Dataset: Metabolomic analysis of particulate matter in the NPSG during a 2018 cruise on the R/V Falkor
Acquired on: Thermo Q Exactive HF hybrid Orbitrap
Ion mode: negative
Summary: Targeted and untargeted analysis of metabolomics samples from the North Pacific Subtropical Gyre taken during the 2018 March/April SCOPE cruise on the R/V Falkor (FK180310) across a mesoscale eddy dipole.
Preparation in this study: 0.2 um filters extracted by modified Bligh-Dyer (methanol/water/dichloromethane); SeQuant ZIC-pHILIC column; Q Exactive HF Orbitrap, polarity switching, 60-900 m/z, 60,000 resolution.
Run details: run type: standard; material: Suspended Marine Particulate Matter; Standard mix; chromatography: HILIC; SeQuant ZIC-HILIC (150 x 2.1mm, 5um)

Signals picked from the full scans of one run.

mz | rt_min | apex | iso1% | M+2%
103.998 | 14.86 | 8.1e4 | - | -
221.937 | 14.86 | 8.1e4 | - | -
65.013 | 14.88 | 5.2e5 | - | -
60.979 | 14.88 | 1.3e5 | - | -
96.056 | 14.89 | 1.4e5 | - | -
212.989 | 14.89 | 1.2e5 | - | -
127.039 | 14.89 | 1.0e5 | - | -
78.918 | 14.89 | 8.1e4 | - | -
96.008 | 14.91 | 7.8e4 | - | -
191.019 | 14.92 | 4.2e5 | - | -
214.080 | 14.97 | 6.2e4 | - | -
194.930 | 14.98 | 1.0e5 | - | -
60.869 | 15.00 | 5.7e5 | - | -
140.045 | 15.00 | 8.2e4 | - | -
227.330 | 15.01 | 1.8e5 | - | -
560.876 | 15.01 | 1.7e5 | - | -
61.037 | 15.01 | 1.2e5 | - | -
207.953 | 15.01 | 9.9e4 | - | -
114.935 | 15.03 | 3.5e5 | - | -
61.017 | 15.04 | 5.7e5 | - | -
208.949 | 15.04 | 8.1e4 | - | -
198.955 | 15.04 | 8.1e4 | - | -
60.967 | 15.06 | 6.2e5 | - | -
202.073 | 15.06 | 1.4e5 | - | -
157.015 | 15.06 | 1.2e5 | - | -
311.898 | 15.06 | 6.5e4 | - | -
94.963 | 15.07 | 1.0e5 | - | -
117.018 | 15.07 | 8.1e4 | - | -
227.326 | 15.09 | 1.7e5 | - | -
61.007 | 15.09 | 1.1e5 | - | -
89.023 | 15.09 | 1.1e5 | - | -
61.017 | 15.10 | 3.1e5 | - | -
76.969 | 15.10 | 3.0e5 | - | -
134.960 | 15.10 | 2.0e5 | - | -
99.044 | 15.10 | 8.7e4 | - | -
191.975 | 15.12 | 5.1e5 | - | -
60.973 | 15.12 | 1.2e5 | - | -
60.979 | 15.13 | 1.3e5 | - | -
135.970 | 15.13 | 1.0e5 | - | -
68.013 | 15.15 | 6.4e5 | - | -
92.024 | 15.15 | 5.4e5 | - | -
150.066 | 15.15 | 3.8e5 | - | -
82.040 | 15.15 | 3.7e5 | - | -
95.024 | 15.15 | 3.3e5 | - | -
107.024 | 15.15 | 3.0e5 | - | -
138.066 | 15.15 | 2.1e5 | - | -
249.970 | 15.15 | 1.5e5 | - | -
111.055 | 15.16 | 2.7e5 | - | -
61.027 | 15.16 | 2.6e5 | - | -
80.916 | 15.16 | 1.3e5 | - | -
107.037 | 15.16 | 1.1e5 | - | -
161.092 | 15.18 | 2.0e5 | - | -
131.082 | 15.19 | 1.8e5 | - | -
61.009 | 15.19 | 1.6e5 | - | -
346.872 | 15.19 | 1.2e5 | - | -
110.043 | 15.19 | 8.5e4 | - | -
60.869 | 15.21 | 5.4e5 | - | -
225.089 | 15.21 | 1.0e5 | - | -
162.078 | 15.21 | 8.1e4 | - | -
172.062 | 15.24 | 2.6e5 | - | -
160.051 | 15.24 | 2.5e5 | - | -
198.078 | 15.24 | 2.3e5 | - | -
133.040 | 15.24 | 2.1e5 | - | -
201.077 | 15.24 | 1.7e5 | - | -
256.947 | 15.24 | 1.2e5 | - | -
158.963 | 15.24 | 1.1e5 | - | -
131.035 | 15.25 | 6.5e5 | - | -
105.045 | 15.25 | 6.4e5 | - | -
130.040 | 15.25 | 6.3e5 | - | -
163.062 | 15.25 | 6.0e5 | - | -
120.056 | 15.25 | 5.7e5 | - | -
171.067 | 15.25 | 4.8e5 | - | -
157.051 | 15.25 | 4.7e5 | - | -
159.067 | 15.25 | 4.4e5 | - | -
147.067 | 15.25 | 4.0e5 | - | -
175.062 | 15.25 | 3.7e5 | - | -
90.009 | 15.25 | 3.4e5 | - | -
119.024 | 15.25 | 3.0e5 | - | -
162.066 | 15.25 | 3.0e5 | - | -
93.008 | 15.25 | 2.8e5 | - | -
146.071 | 15.25 | 2.5e5 | - | -
161.046 | 15.25 | 2.4e5 | - | -
116.024 | 15.25 | 2.2e5 | - | -
216.089 | 15.25 | 1.8e5 | - | -
202.073 | 15.25 | 1.8e5 | - | -
89.013 | 15.25 | 1.6e5 | - | -
135.055 | 15.25 | 1.6e5 | - | -
173.082 | 15.25 | 1.6e5 | - | -
190.073 | 15.25 | 1.4e5 | - | -
161.082 | 15.25 | 1.4e5 | - | -
119.060 | 15.25 | 1.4e5 | - | -
205.072 | 15.25 | 1.4e5 | - | -
174.066 | 15.25 | 1.3e5 | - | -
191.093 | 15.25 | 1.2e5 | - | -
203.093 | 15.25 | 1.1e5 | - | -
94.029 | 15.25 | 1.0e5 | - | -
210.078 | 15.25 | 1.0e5 | - | -
142.040 | 15.25 | 9.7e4 | - | -
176.082 | 15.25 | 7.2e4 | - | -
134.984 | 15.27 | 1.2e5 | - | -
134.987 | 15.27 | 9.8e4 | - | -
207.953 | 15.27 | 8.8e4 | - | -
201.072 | 15.27 | 8.4e4 | - | -
310.898 | 15.28 | 1.3e5 | - | -
60.957 | 15.31 | 2.8e5 | - | -
103.039 | 15.31 | 1.1e5 | - | -
157.000 | 15.33 | 1.1e5 | - | -
61.115 | 15.34 | 5.6e5 | - | -
129.091 | 15.34 | 1.0e5 | - | -
157.997 | 15.36 | 1.5e5 | - | -
194.969 | 15.37 | 1.5e5 | - | -
80.916 | 15.37 | 1.4e5 | - | -
166.054 | 15.37 | 1.3e5 | - | -
61.027 | 15.39 | 2.6e5 | - | -
75.008 | 15.39 | 2.0e5 | - | -
83.993 | 15.39 | 1.2e5 | - | -
250.963 | 15.39 | 7.5e4 | - | -
114.935 | 15.40 | 3.8e5 | - | -
227.330 | 15.40 | 1.8e5 | - | -
94.963 | 15.42 | 9.8e4 | - | -
142.962 | 15.42 | 8.8e4 | - | -
214.080 | 15.42 | 6.4e4 | - | -
118.040 | 15.43 | 6.0e5 | - | -
147.067 | 15.43 | 4.0e5 | - | -
90.009 | 15.43 | 3.2e5 | - | -
60.966 | 15.43 | 3.0e5 | - | -
208.949 | 15.43 | 1.3e5 | - | -
60.977 | 15.43 | 1.2e5 | - | -
76.997 | 15.43 | 1.1e5 | - | -
134.986 | 15.45 | 1.1e5 | - | -
60.974 | 15.48 | 1.8e5 | - | -
101.034 | 15.48 | 1.3e5 | - | -
130.040 | 15.49 | 6.4e5 | - | -
157.051 | 15.49 | 5.2e5 | - | -
133.051 | 15.49 | 5.0e5 | - | -
95.024 | 15.49 | 4.7e5 | - | -
110.035 | 15.49 | 4.4e5 | - | -
81.045 | 15.49 | 4.3e5 | - | -
175.062 | 15.49 | 4.2e5 | - | -
186.078 | 15.49 | 4.0e5 | - | -
123.055 | 15.49 | 3.9e5 | - | -
149.046 | 15.49 | 3.7e5 | - | -
189.077 | 15.49 | 3.5e5 | - | -
124.051 | 15.49 | 3.4e5 | - | -
172.062 | 15.49 | 3.1e5 | - | -
187.062 | 15.49 | 3.0e5 | - | -
121.040 | 15.49 | 3.0e5 | - | -
173.046 | 15.49 | 2.9e5 | - | -
119.024 | 15.49 | 2.5e5 | - | -
177.077 | 15.49 | 2.5e5 | - | -
93.008 | 15.49 | 2.5e5 | - | -
114.019 | 15.49 | 2.4e5 | - | -
116.024 | 15.49 | 2.2e5 | - | -
216.089 | 15.49 | 1.9e5 | - | -
190.073 | 15.49 | 1.8e5 | - | -
201.078 | 15.49 | 1.8e5 | - | -
61.010 | 15.49 | 1.6e5 | - | -
150.030 | 15.49 | 1.6e5 | - | -
160.062 | 15.49 | 1.6e5 | - | -
174.940 | 15.49 | 1.6e5 | - | -
183.067 | 15.49 | 1.5e5 | - | -
164.046 | 15.49 | 1.5e5 | - | -
89.013 | 15.49 | 1.4e5 | - | -
120.019 | 15.49 | 1.4e5 | - | -
108.056 | 15.49 | 1.3e5 | - | -
140.045 | 15.49 | 1.3e5 | - | -
213.073 | 15.49 | 1.1e5 | - | -
134.046 | 15.49 | 1.0e5 | - | -
94.913 | 15.49 | 9.4e4 | - | -
96.056 | 15.51 | 1.4e5 | - | -
136.939 | 15.52 | 2.9e5 | - | -
193.973 | 15.52 | 1.8e5 | - | -
78.918 | 15.52 | 1.1e5 | - | -
65.997 | 15.54 | 3.9e5 | - | -
67.029 | 15.54 | 1.8e5 | - | -
311.897 | 15.54 | 1.3e5 | - | -
94.029 | 15.54 | 1.1e5 | - | -
205.072 | 15.54 | 1.0e5 | - | -
96.976 | 15.54 | 8.2e4 | - | -
227.329 | 15.57 | 1.8e5 | - | -
203.093 | 15.57 | 1.3e5 | - | -
61.017 | 15.58 | 4.5e5 | - | -
96.008 | 15.58 | 1.4e5 | - | -
213.073 | 15.58 | 1.1e5 | - | -
65.013 | 15.60 | 5.4e5 | - | -
92.024 | 15.60 | 5.3e5 | - | -
99.019 | 15.60 | 2.3e5 | - | -
76.997 | 15.61 | 1.2e5 | - | -
60.973 | 15.63 | 1.4e5 | - | -
125.899 | 15.63 | 1.1e5 | - | -
105.935 | 15.64 | 2.0e5 | - | -
85.028 | 15.64 | 1.3e5 | - | -
129.091 | 15.64 | 1.0e5 | - | -
312.398 | 15.66 | 9.8e4 | - | -
61.027 | 15.68 | 2.8e5 | - | -
560.876 | 15.68 | 1.2e5 | - | -
61.036 | 15.69 | 1.9e5 | - | -
155.999 | 15.71 | 4.2e5 | - | -
61.009 | 15.71 | 1.5e5 | - | -
256.947 | 15.71 | 1.1e5 | - | -
101.034 | 15.74 | 1.3e5 | - | -
311.398 | 15.75 | 8.7e4 | - | -
78.918 | 15.77 | 1.0e5 | - | -
166.054 | 15.77 | 8.0e4 | - | -
310.898 | 15.80 | 1.5e5 | - | -
135.970 | 15.80 | 1.2e5 | - | -
107.933 | 15.80 | 6.9e4 | - | -
61.009 | 15.83 | 1.5e5 | - | -
99.044 | 15.84 | 1.0e5 | - | -
76.997 | 15.86 | 8.4e4 | - | -
96.008 | 15.87 | 1.1e5 | - | -
96.976 | 15.87 | 8.5e4 | - | -
97.040 | 15.89 | 2.2e5 | - | -
80.916 | 15.89 | 1.1e5 | - | -
194.969 | 15.89 | 8.5e4 | - | -
111.055 | 15.90 | 3.6e5 | - | -
69.008 | 15.90 | 2.1e5 | - | -
152.046 | 15.90 | 2.1e5 | - | -
198.078 | 15.90 | 2.0e5 | - | -
108.038 | 15.90 | 1.6e5 | - | -
178.062 | 15.90 | 1.2e5 | - | -
138.019 | 15.92 | 8.7e4 | - | -
213.073 | 15.92 | 8.3e4 | - | -
66.009 | 15.95 | 6.3e5 | - | -
65.997 | 15.95 | 4.5e5 | - | -
150.066 | 15.95 | 4.5e5 | - | -
175.062 | 15.95 | 3.8e5 | - | -
108.019 | 15.95 | 3.3e5 | - | -
138.066 | 15.95 | 3.2e5 | - | -
90.009 | 15.95 | 3.1e5 | - | -
121.040 | 15.95 | 3.1e5 | - | -
189.078 | 15.95 | 2.9e5 | - | -
111.019 | 15.95 | 2.9e5 | - | -
125.035 | 15.95 | 2.8e5 | - | -
149.046 | 15.95 | 2.7e5 | - | -
61.027 | 15.95 | 2.6e5 | - | -
173.082 | 15.95 | 2.3e5 | - | -
114.019 | 15.95 | 2.1e5 | - | -
116.024 | 15.95 | 2.0e5 | - | -
60.978 | 15.95 | 1.9e5 | - | -
123.019 | 15.95 | 1.8e5 | - | -
202.073 | 15.95 | 1.8e5 | - | -
133.040 | 15.95 | 1.8e5 | - | -
146.071 | 15.95 | 1.7e5 | - | -
99.019 | 15.95 | 1.7e5 | - | -
134.071 | 15.95 | 1.7e5 | - | -
139.050 | 15.95 | 1.6e5 | - | -
113.034 | 15.95 | 1.5e5 | - | -
135.055 | 15.95 | 1.5e5 | - | -
201.078 | 15.95 | 1.4e5 | - | -
166.061 | 15.95 | 1.3e5 | - | -
94.029 | 15.95 | 1.1e5 | - | -
216.089 | 15.95 | 1.1e5 | - | -
191.093 | 15.95 | 9.9e4 | - | -
134.035 | 15.96 | 5.7e5 | - | -
157.051 | 15.96 | 5.2e5 | - | -
171.067 | 15.96 | 5.1e5 | - | -
121.051 | 15.96 | 5.0e5 | - | -
130.040 | 15.96 | 5.0e5 | - | -
107.024 | 15.96 | 4.9e5 | - | -
131.035 | 15.96 | 4.8e5 | - | -
82.040 | 15.96 | 4.7e5 | - | -
95.024 | 15.96 | 4.5e5 | - | -
110.035 | 15.96 | 4.2e5 | - | -
133.051 | 15.96 | 4.0e5 | - | -
124.051 | 15.96 | 3.8e5 | - | -
162.066 | 15.96 | 3.5e5 | - | -
186.078 | 15.96 | 3.1e5 | - | -
160.051 | 15.96 | 2.4e5 | - | -
172.062 | 15.96 | 2.0e5 | - | -
119.024 | 15.96 | 1.4e5 | - | -
184.062 | 15.96 | 1.3e5 | - | -
205.072 | 15.96 | 1.2e5 | - | -
101.023 | 15.98 | 3.9e5 | - | -
560.876 | 15.98 | 1.1e5 | - | -
157.000 | 15.99 | 1.1e5 | - | -
60.968 | 15.99 | 1.1e5 | - | -
157.015 | 15.99 | 9.3e4 | - | -
94.963 | 16.01 | 1.3e5 | - | -
256.947 | 16.01 | 9.5e4 | - | -
207.953 | 16.04 | 1.1e5 | - | -
185.082 | 16.04 | 1.0e5 | - | -
103.039 | 16.04 | 9.2e4 | - | -
208.949 | 16.05 | 1.6e5 | - | -
95.979 | 16.05 | 1.3e5 | - | -
118.040 | 16.07 | 6.0e5 | - | -
161.082 | 16.07 | 1.0e5 | - | -
156.942 | 16.07 | 9.5e4 | - | -
100.039 | 16.08 | 1.4e5 | - | -
99.044 | 16.08 | 1.0e5 | - | -
173.977 | 16.08 | 7.1e4 | - | -
114.935 | 16.10 | 3.8e5 | - | -
213.073 | 16.10 | 1.1e5 | - | -
84.008 | 16.11 | 1.2e5 | - | -
85.028 | 16.11 | 1.2e5 | - | -
96.976 | 16.11 | 6.8e4 | - | -
60.870 | 16.13 | 5.1e5 | - | -
61.004 | 16.14 | 1.7e5 | - | -
227.329 | 16.14 | 1.5e5 | - | -
61.010 | 16.14 | 1.4e5 | - | -
249.970 | 16.14 | 1.1e5 | - | -
138.019 | 16.14 | 6.9e4 | - | -
61.009 | 16.16 | 1.6e5 | - | -
117.003 | 16.16 | 9.7e4 | - | -
83.993 | 16.16 | 9.7e4 | - | -
60.957 | 16.19 | 2.9e5 | - | -
146.035 | 16.19 | 1.8e5 | - | -
96.056 | 16.19 | 1.4e5 | - | -
166.061 | 16.19 | 1.1e5 | - | -
205.072 | 16.19 | 1.1e5 | - | -
123.019 | 16.19 | 1.0e5 | - | -
131.035 | 16.20 | 5.0e5 | - | -
163.062 | 16.20 | 4.7e5 | - | -
159.067 | 16.20 | 3.1e5 | - | -
133.051 | 16.20 | 3.0e5 | - | -
189.077 | 16.20 | 2.4e5 | - | -
172.062 | 16.20 | 1.6e5 | - | -
173.082 | 16.20 | 1.4e5 | - | -
201.077 | 16.20 | 1.3e5 | - | -
161.046 | 16.20 | 1.3e5 | - | -
216.089 | 16.20 | 1.0e5 | - | -
94.029 | 16.20 | 9.3e4 | - | -
116.024 | 16.22 | 8.7e4 | - | -
108.038 | 16.22 | 7.8e4 | - | -
135.982 | 16.23 | 2.7e5 | - | -
76.997 | 16.23 | 9.3e4 | - | -
256.947 | 16.23 | 9.2e4 | - | -
129.091 | 16.25 | 1.1e5 | - | -
78.918 | 16.26 | 1.1e5 | - | -
89.013 | 16.26 | 1.1e5 | - | -
134.985 | 16.26 | 1.1e5 | - | -
116.927 | 16.29 | 5.9e5 | - | -
60.967 | 16.31 | 2.1e5 | - | -
101.034 | 16.31 | 9.9e4 | - | -
110.043 | 16.31 | 8.4e4 | - | -
117.928 | 16.32 | 8.9e4 | - | -
166.054 | 16.34 | 1.3e5 | - | -
135.055 | 16.34 | 9.6e4 | - | -
60.870 | 16.35 | 4.8e5 | - | -
157.015 | 16.35 | 1.4e5 | - | -
194.969 | 16.37 | 8.0e4 | - | -
209.009 | 16.38 | 1.2e5 | - | -
249.970 | 16.38 | 9.5e4 | - | -
60.973 | 16.40 | 1.4e5 | - | -
76.997 | 16.40 | 1.1e5 | - | -
311.898 | 16.40 | 1.0e5 | - | -
60.978 | 16.41 | 1.7e5 | - | -
129.055 | 16.41 | 1.3e5 | - | -
157.000 | 16.43 | 1.2e5 | - | -
83.993 | 16.43 | 9.0e4 | - | -
117.018 | 16.43 | 7.3e4 | - | -
65.013 | 16.44 | 5.8e5 | - | -
75.008 | 16.44 | 2.4e5 | - | -
84.008 | 16.44 | 1.6e5 | - | -
80.916 | 16.44 | 1.6e5 | - | -
96.008 | 16.44 | 1.4e5 | - | -
61.009 | 16.44 | 1.3e5 | - | -
207.953 | 16.44 | 1.1e5 | - | -
346.872 | 16.44 | 1.0e5 | - | -
227.329 | 16.49 | 1.5e5 | - | -
133.040 | 16.49 | 1.4e5 | - | -
205.072 | 16.49 | 6.7e4 | - | -
118.040 | 16.50 | 4.3e5 | - | -
90.009 | 16.52 | 3.1e5 | - | -
160.051 | 16.52 | 2.0e5 | - | -
177.077 | 16.52 | 1.9e5 | - | -
184.062 | 16.52 | 1.8e5 | - | -
161.046 | 16.52 | 1.6e5 | - | -
202.073 | 16.52 | 1.5e5 | - | -
116.024 | 16.52 | 1.4e5 | - | -
119.060 | 16.52 | 1.3e5 | - | -
190.073 | 16.52 | 1.2e5 | - | -
188.057 | 16.52 | 6.9e4 | - | -
135.970 | 16.55 | 8.2e4 | - | -
61.009 | 16.58 | 1.4e5 | - | -
311.398 | 16.59 | 1.7e5 | - | -
227.325 | 16.59 | 1.7e5 | - | -
107.933 | 16.59 | 1.0e5 | - | -
156.942 | 16.59 | 7.8e4 | - | -
60.870 | 16.61 | 6.0e5 | - | -
114.935 | 16.61 | 3.6e5 | - | -
66.009 | 16.61 | 3.0e5 | - | -
111.019 | 16.61 | 1.6e5 | - | -
127.050 | 16.61 | 1.3e5 | - | -
150.030 | 16.61 | 1.2e5 | - | -
136.051 | 16.63 | 5.9e5 | - | -
163.062 | 16.63 | 5.7e5 | - | -
134.035 | 16.63 | 5.5e5 | - | -
150.066 | 16.63 | 4.9e5 | - | -
121.051 | 16.63 | 4.7e5 | - | -
65.013 | 16.63 | 4.3e5 | - | -
107.024 | 16.63 | 4.1e5 | - | -
110.035 | 16.63 | 3.9e5 | - | -
130.040 | 16.63 | 3.6e5 | - | -
95.024 | 16.63 | 3.0e5 | - | -
111.055 | 16.63 | 2.7e5 | - | -
125.035 | 16.63 | 2.4e5 | - | -
97.040 | 16.63 | 2.2e5 | - | -
152.046 | 16.63 | 2.1e5 | - | -
146.035 | 16.63 | 1.8e5 | - | -
